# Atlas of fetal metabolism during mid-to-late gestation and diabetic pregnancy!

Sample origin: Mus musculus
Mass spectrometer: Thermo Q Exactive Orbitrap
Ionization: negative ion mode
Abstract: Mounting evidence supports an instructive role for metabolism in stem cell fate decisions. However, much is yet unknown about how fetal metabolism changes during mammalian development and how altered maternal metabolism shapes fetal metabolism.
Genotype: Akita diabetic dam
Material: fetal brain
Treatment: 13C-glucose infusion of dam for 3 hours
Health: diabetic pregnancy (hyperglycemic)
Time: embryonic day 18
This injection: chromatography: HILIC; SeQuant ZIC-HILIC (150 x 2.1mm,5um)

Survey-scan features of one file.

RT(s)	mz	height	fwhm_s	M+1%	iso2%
238	166.0024	1.8e4	26	-	-
238	170.0194	1.6e4	22	-	-
241	89.0004	1.5e5	13	-	-
241	183.0416	9.5e4	38	-	-
241	462.1720	8.9e4	35	24	-
241	164.0776	5.2e4	16	-	-
241	166.0226	4.2e4	29	-	-
241	351.1315	3.3e4	19	-	-
241	164.0925	3.0e4	29	-	-
241	150.0217	2.7e4	35	-	-
241	165.0678	2.7e4	25	-	-
241	110.0346	2.6e4	35	-	-
241	182.9395	2.4e4	19	-	-
241	353.1145	2.4e4	19	-	-
241	224.0821	2.3e4	280	-	-
241	199.0370	2.2e4	35	-	-
241	208.0605	2.1e4	35	-	-
241	353.0780	2.0e4	16	-	-
241	169.0607	1.5e4	32	-	-
244	296.0993	1.3e5	45	-	-
244	147.0438	1.2e5	29	-	-
244	265.0437	9.3e4	35	-	-
244	115.0022	9.2e4	100	-	-
244	454.1491	5.8e4	38	-	-
244	248.0533	3.6e4	26	-	-
244	166.0456	3.4e4	35	-	-
244	250.0748	3.0e4	29	-	-
244	163.0388	2.9e4	35	-	-
244	392.1372	2.1e4	29	-	-
244	298.1053	1.9e4	38	-	-
244	95.0041	1.8e4	19	-	-
244	260.0590	1.5e4	25	-	-
244	181.1149	1.4e4	19	-	-
247	425.1193	1.3e5	28	-	-
247	434.1405	8.7e4	25	29	-
247	292.1397	8.1e4	35	-	-
247	165.9611	7.4e4	29	-	-
247	412.1036	6.7e4	25	-	-
247	164.0150	6.3e4	22	-	-
247	164.1275	6.1e4	25	-	-
247	142.0496	4.2e4	74	-	-
247	305.0360	3.6e4	22	-	-
247	298.1596	3.5e4	29	-	-
247	327.0439	3.0e4	22	-	-
247	137.9392	3.0e4	248	-	-
247	327.0842	2.7e4	38	-	-
247	215.1278	2.3e4	45	-	-
247	165.9871	2.3e4	35	-	-
247	394.0915	1.8e4	38	-	-
247	112.0157	1.7e4	13	-	-
251	92.0570	2.1e5	35	-	-
251	178.0168	1.4e5	35	-	-
251	279.0675	4.8e4	19	-	-
251	440.0970	4.4e4	22	-	-
251	165.9932	3.7e4	35	-	-
251	327.0229	3.6e4	19	-	-
251	110.0233	3.1e4	54	-	-
251	110.9877	2.9e4	35	-	-
251	185.0283	2.9e4	42	-	-
251	286.0674	2.5e4	16	-	-
251	235.0816	2.3e4	25	-	-
254	92.0421	2.3e5	22	12	65
254	193.0610	1.4e5	29	-	-
254	404.1301	1.2e5	28	20	-
254	115.0191	8.2e4	35	-	-
254	111.0074	6.1e4	73	-	-
254	437.0664	4.1e4	29	-	-
254	239.0393	3.9e4	35	-	-
254	166.0391	3.6e4	42	-	-
254	410.1562	3.3e4	19	-	-
254	164.0472	3.2e4	25	-	-
254	96.9834	2.9e4	199	-	-
254	111.0498	2.8e4	28	-	-
254	427.1110	2.7e4	22	-	-
254	112.0390	2.4e4	135	-	-
254	148.0602	2.3e4	25	-	-
254	301.1398	2.3e4	42	-	-
254	476.1307	2.2e4	19	-	-
257	87.0074	2.2e5	32	-	-
257	89.0358	1.9e5	22	-	-
257	433.0725	1.8e5	35	16	-
257	350.1085	9.4e4	42	-	-
257	96.9761	8.5e4	402	-	-
257	94.0487	8.3e4	32	-	-
257	487.1304	2.8e4	16	-	-
257	426.1225	2.6e4	25	-	-
257	267.0591	2.1e4	19	-	-
260	92.0444	2.1e5	19	13	-
260	71.0124	1.6e5	45	-	-
260	92.0388	1.1e5	19	-	-
260	435.0882	1.0e5	35	-	-
260	115.0021	9.9e4	16	-	-
260	338.0361	9.5e4	35	-	-
260	341.0788	7.0e4	29	-	-
260	192.0664	6.1e4	26	-	-
260	333.0931	5.9e4	26	-	-
260	300.1099	5.1e4	16	-	-
260	322.0914	4.1e4	16	-	-
260	425.0125	4.0e4	42	-	-
260	133.0300	3.5e4	35	-	-
260	182.9304	3.4e4	61	-	-
260	253.0857	2.7e4	148	-	-
260	172.0603	2.7e4	51	-	-
260	355.0149	2.5e4	35	-	-
260	340.0826	2.1e4	19	-	-
260	415.0656	2.0e4	32	-	-
263	270.9749	1.9e5	26	-	-
263	287.9892	1.2e5	26	-	-
263	346.1181	1.1e5	32	-	-
263	90.0352	9.8e4	32	-	-
263	217.0344	9.6e4	32	-	-
263	379.0998	9.4e4	19	-	-
263	328.0445	6.9e4	39	-	-
263	293.0510	5.9e4	19	-	-
263	413.1666	5.8e4	35	-	-
263	99.0073	5.4e4	45	-	-
263	366.9623	5.1e4	26	-	-
263	174.0395	5.0e4	42	-	-
263	281.0353	4.9e4	29	-	-
263	197.0046	4.8e4	32	-	-
263	190.0597	4.7e4	23	-	-
263	89.0055	4.2e4	29	-	-
263	481.1926	4.2e4	32	-	-
263	211.0077	3.5e4	29	-	-
263	136.0270	3.4e4	13	-	-
263	273.9849	3.3e4	29	-	-
263	186.9729	3.3e4	22	-	-
263	149.0546	2.8e4	42	-	-
263	89.0896	2.2e4	19	-	-
263	134.9882	2.0e4	32	-	-
263	78.9941	2.0e4	26	-	-
263	240.1428	1.9e4	167	-	-
266	92.0238	2.1e5	29	-	-
266	374.1559	2.0e5	16	22	-
266	157.0118	1.7e5	35	-	-
266	223.0385	1.4e5	29	-	-
266	279.0384	1.4e5	32	-	-
266	92.0363	1.3e5	35	-	-
266	291.9955	1.2e5	26	-	-
266	226.0825	1.1e5	32	-	-
266	182.9878	8.9e4	32	-	-
266	92.0454	7.7e4	23	-	-
266	233.0829	7.2e4	29	-	-
266	188.0508	7.1e4	29	-	-
266	192.9970	6.3e4	29	-	-
266	145.0128	6.0e4	38	-	-
266	336.8977	5.3e4	147	-	-
266	92.0373	5.3e4	32	-	-
266	269.9786	5.1e4	26	-	-
266	154.9460	5.0e4	54	-	-
266	188.0600	5.0e4	26	-	-
266	288.1071	4.2e4	22	-	-
266	231.0979	3.9e4	35	-	-
266	278.0697	3.5e4	29	-	-
266	343.0627	3.4e4	54	-	-
266	343.1151	2.9e4	16	-	-
266	191.0702	2.6e4	22	-	-
266	137.9852	1.7e4	57	-	-
270	92.0424	2.3e5	19	-	-
270	170.9957	2.2e5	201	-	-
270	224.0215	2.2e5	26	-	-
270	130.0457	1.9e5	42	-	-
270	304.0519	1.1e5	26	-	-
270	298.9891	6.8e4	16	-	-
270	324.0741	4.8e4	26	-	-
270	130.0759	4.1e4	16	-	-
270	339.0494	3.7e4	13	-	-
270	451.1457	3.6e4	13	-	-
270	201.0565	3.6e4	35	-	-
270	242.1026	3.4e4	66	-	-
270	305.1361	3.2e4	35	-	-
270	190.0580	2.9e4	26	-	-
270	135.0468	2.7e4	29	-	-
270	283.1633	2.6e4	16	-	-
270	210.0796	2.5e4	186	-	-
270	164.0340	2.1e4	39	-	-
270	187.0127	2.0e4	22	-	-
273	207.0764	1.8e5	25	-	-
273	130.1264	1.7e5	22	-	-
273	193.0707	1.7e5	32	-	-
273	89.0280	1.6e5	35	-	-
273	130.0806	1.3e5	25	-	-
273	115.0023	8.6e4	51	-	-
273	152.0520	6.8e4	32	-	-
273	131.0829	6.2e4	38	-	-
273	398.0866	5.2e4	16	-	-
273	270.1012	4.1e4	26	-	-
273	174.0761	3.7e4	51	-	-
273	276.0176	3.3e4	26	-	-
273	298.0230	3.1e4	26	-	-
273	208.9337	2.7e4	19	-	-
273	166.0602	2.6e4	16	-	-
273	189.0756	2.4e4	32	-	-
273	135.0712	2.3e4	25	-	-
273	310.0220	2.3e4	13	-	-
273	151.0387	2.2e4	22	-	-
273	470.0074	1.9e4	29	-	-
276	325.9667	2.0e5	19	-	-
276	169.0164	1.7e5	26	-	-
276	130.0710	1.6e5	19	-	-
